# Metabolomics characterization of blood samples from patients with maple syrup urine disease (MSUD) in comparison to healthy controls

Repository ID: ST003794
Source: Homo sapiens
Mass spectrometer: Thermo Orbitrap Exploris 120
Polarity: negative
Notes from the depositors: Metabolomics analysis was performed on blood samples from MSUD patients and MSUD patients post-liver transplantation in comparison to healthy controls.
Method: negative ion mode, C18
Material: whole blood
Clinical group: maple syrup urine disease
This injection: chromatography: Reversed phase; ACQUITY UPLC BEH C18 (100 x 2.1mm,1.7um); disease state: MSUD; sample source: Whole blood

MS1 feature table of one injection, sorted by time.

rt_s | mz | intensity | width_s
281 | 158.9392 | 3.1e5 | 3
281 | 127.0013 | 1.8e5 | 4
281 | 100.9336 | 1.8e5 | 2
282 | 126.9647 | 7.7e5 | 2
282 | 160.0377 | 2.2e5 | 2
282 | 66.0098 | 1.9e5 | 3
282 | 89.0244 | 3.4e5 | 4
282 | 118.9269 | 6.7e4 | 14
283 | 78.9189 | 6.3e5 | 2
283 | 141.0170 | 6.3e5 | 4
283 | 127.0013 | 1.9e5 | 4
283 | 114.9341 | 1.2e5 | 31
283 | 177.9682 | 6.0e5 | 16
283 | 135.0429 | 1.5e5 | 1
283 | 89.0244 | 3.3e5 | 1
284 | 80.9168 | 6.9e5 | 17
284 | 78.9189 | 6.1e5 | 2
284 | 161.0456 | 1.2e5 | 14
284 | 118.9269 | 6.3e4 | 2
284 | 160.0378 | 2.3e5 | 2
285 | 141.0169 | 6.1e5 | 2
285 | 159.9392 | 3.1e5 | 7
285 | 118.9269 | 7.3e4 | 12
285 | 114.9341 | 1.2e5 | 3
286 | 126.9647 | 7.7e5 | 3
286 | 141.0169 | 6.3e5 | 1
286 | 177.9682 | 6.2e5 | 2
286 | 100.9336 | 2.0e5 | 4
286 | 89.0244 | 3.0e5 | 3
287 | 127.0013 | 1.9e5 | 8
287 | 100.9336 | 2.1e5 | 4
288 | 177.9682 | 6.2e5 | 3
288 | 160.0377 | 2.3e5 | 2
289 | 117.9287 | 2.8e5 | 17
289 | 136.8922 | 4.8e4 | 2
289 | 159.9392 | 3.3e5 | 4
289 | 112.0153 | 8.7e4 | 12
289 | 160.0377 | 2.4e5 | 2
290 | 93.0207 | 2.3e5 | 9
290 | 80.9168 | 6.8e5 | 2
291 | 126.9647 | 7.6e5 | 5
292 | 126.9646 | 7.7e5 | 2
292 | 114.9341 | 1.3e5 | 7
292 | 141.0169 | 6.6e5 | 2
292 | 177.9682 | 6.5e5 | 2
292 | 100.9336 | 1.9e5 | 4
293 | 145.0268 | 7.2e4 | 32
293 | 66.0098 | 2.1e5 | 15
294 | 166.9937 | 1.4e5 | 9
294 | 176.9501 | 1.0e5 | 24
294 | 177.9682 | 7.0e5 | 2
294 | 126.9647 | 8.0e5 | 2
295 | 93.0207 | 2.3e5 | 8
295 | 174.9547 | 2.2e5 | 24
295 | 127.0013 | 1.9e5 | 2
295 | 114.9341 | 1.4e5 | 2
296 | 120.0316 | 4.3e5 | 1
296 | 126.9647 | 7.5e5 | 2
296 | 177.9682 | 7.5e5 | 1
296 | 159.9392 | 3.2e5 | 4
296 | 100.9336 | 2.1e5 | 2
296 | 114.9341 | 1.4e5 | 2
296 | 121.0297 | 5.5e4 | 2
296 | 166.9937 | 1.2e5 | 1
297 | 78.9189 | 6.2e5 | 3
297 | 161.0455 | 1.2e5 | 1
298 | 126.9647 | 7.5e5 | 2
298 | 114.9341 | 1.4e5 | 3
298 | 89.0244 | 3.4e5 | 6
298 | 161.0455 | 1.3e5 | 1
299 | 141.0169 | 6.3e5 | 5
299 | 177.9682 | 7.7e5 | 3
299 | 159.9392 | 3.2e5 | 2
299 | 66.0098 | 1.7e5 | 1
